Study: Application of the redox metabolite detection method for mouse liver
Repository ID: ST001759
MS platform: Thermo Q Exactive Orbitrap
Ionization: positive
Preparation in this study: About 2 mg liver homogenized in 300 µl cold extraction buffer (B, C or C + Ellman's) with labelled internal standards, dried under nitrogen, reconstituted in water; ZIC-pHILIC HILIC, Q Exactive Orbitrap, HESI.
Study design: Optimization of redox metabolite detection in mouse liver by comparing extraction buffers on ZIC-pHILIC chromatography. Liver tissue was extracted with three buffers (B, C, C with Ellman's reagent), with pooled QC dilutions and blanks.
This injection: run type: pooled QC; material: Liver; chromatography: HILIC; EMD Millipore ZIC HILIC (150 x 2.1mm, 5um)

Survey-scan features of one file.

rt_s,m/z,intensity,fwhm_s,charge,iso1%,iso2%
354,141.066,6.5e5,15,-,-,-
354,85.028,4.0e5,9,-,-,-
354,205.120,2.7e5,15,-,-,-
356,118.082,1.0e6,6,-,-,-
356,138.043,4.5e5,19,-,-,-
360,132.102,4.5e6,15,-,-,-
360,118.121,5.9e5,21,-,-,-
360,321.202,4.3e5,13,1,15,-
360,313.051,2.9e5,22,-,-,-
362,118.083,1.8e6,16,1,6,6
363,114.091,7.8e5,188,-,-,-
365,118.086,2.9e8,19,1,0,-
365,119.089,1.7e7,19,1,2,1
365,74.096,5.4e6,46,-,-,-
365,257.147,4.0e5,15,1,15,-
366,235.165,2.5e6,13,1,10,-
368,118.092,8.4e5,13,-,-,-
368,118.053,5.9e5,16,-,-,-
369,150.058,3.0e6,18,1,6,5
369,118.091,2.0e6,18,-,-,-
371,211.069,1.3e6,16,1,6,-
371,133.032,7.1e5,18,-,-,-
371,156.072,5.6e5,18,-,-,-
372,189.087,5.5e6,16,1,7,1
372,188.071,2.8e6,18,1,11,-
372,130.050,2.5e6,16,1,5,-
372,205.097,2.4e6,21,1,12,-
372,172.060,1.0e6,18,1,9,-
372,234.144,3.0e5,16,-,-,-
377,248.149,9.9e6,20,1,12,1
383,74.096,5.0e6,9,-,-,-
383,139.050,4.5e5,18,1,7,-
386,74.096,4.7e6,8,-,-,-
390,138.055,6.9e6,24,1,8,-
390,157.061,3.0e6,12,1,7,1
395,74.096,4.6e6,12,-,-,-
395,157.061,3.1e6,8,-,-,-
398,128.953,3.4e5,45,-,-,-
401,238.099,1.1e6,6,1,15,32
401,221.110,4.0e5,6,1,18,-
401,144.102,3.7e5,6,-,-,-
401,261.144,3.4e5,17,1,13,-
404,74.096,5.0e6,20,-,-,-
410,204.134,6.9e5,21,1,12,-
414,104.071,2.7e6,14,1,5,-
414,128.953,3.9e5,50,-,-,-
416,148.097,3.2e5,24,-,-,-
417,302.159,3.4e5,17,1,17,-
423,118.086,6.8e6,15,-,-,-
423,74.096,5.2e6,5,-,-,-
423,304.175,3.4e6,15,1,14,2
423,170.092,2.7e6,18,1,7,-
423,130.086,1.0e6,30,1,5,-
423,368.094,3.6e5,17,1,15,7
423,120.065,3.4e5,21,-,-,-
423,124.087,3.2e5,24,1,9,-
425,74.096,4.8e6,11,-,-,-
425,72.081,9.9e5,18,1,6,-
432,284.099,3.0e5,21,1,12,-
434,786.164,7.9e5,17,1,32,8
434,166.072,3.7e5,36,1,8,-
442,74.096,5.6e6,6,-,-,-
443,240.109,3.9e5,23,1,8,-
446,122.084,1.5e6,18,-,-,-
446,133.061,4.2e5,15,-,-,-
448,116.071,1.8e7,18,1,0,1
448,130.159,1.2e6,65,-,-,-
448,117.074,1.2e6,18,1,4,-
448,291.105,4.2e5,14,1,9,-
448,70.065,3.7e5,18,1,9,-
448,115.050,3.4e5,15,-,-,-
448,588.110,3.0e5,14,1,22,-
448,221.110,2.8e5,8,-,-,-
449,182.081,4.3e6,18,1,10,-
449,153.041,1.3e6,17,1,5,17
449,307.064,1.2e6,17,1,12,-
449,160.097,1.1e6,17,1,8,-
449,165.055,1.1e6,18,1,10,-
449,238.099,1.1e6,8,1,16,42
449,285.082,1.0e6,20,1,10,-
449,136.076,8.3e5,18,1,13,-
449,192.108,4.9e5,18,-,-,-
449,123.044,3.7e5,18,-,-,-
449,323.038,3.1e5,17,1,13,-
449,189.123,2.7e5,17,1,14,9
451,330.140,3.7e5,18,1,13,-
455,334.186,6.6e5,15,1,14,-
457,236.014,3.6e5,26,-,-,-
457,218.113,3.2e5,21,-,-,-
463,162.112,7.9e6,5,-,-,-
464,74.096,6.7e6,6,-,-,-
464,146.081,1.5e6,17,1,5,-
464,143.081,1.1e6,17,1,7,-
466,161.092,4.8e5,17,-,-,-
467,209.003,3.0e5,18,-,-,-
472,290.159,3.7e6,15,1,14,2
472,162.119,4.3e5,6,-,-,-
473,162.112,9.4e7,9,1,9,1
473,74.096,8.1e6,11,-,-,-
473,160.133,7.9e6,6,-,-,-
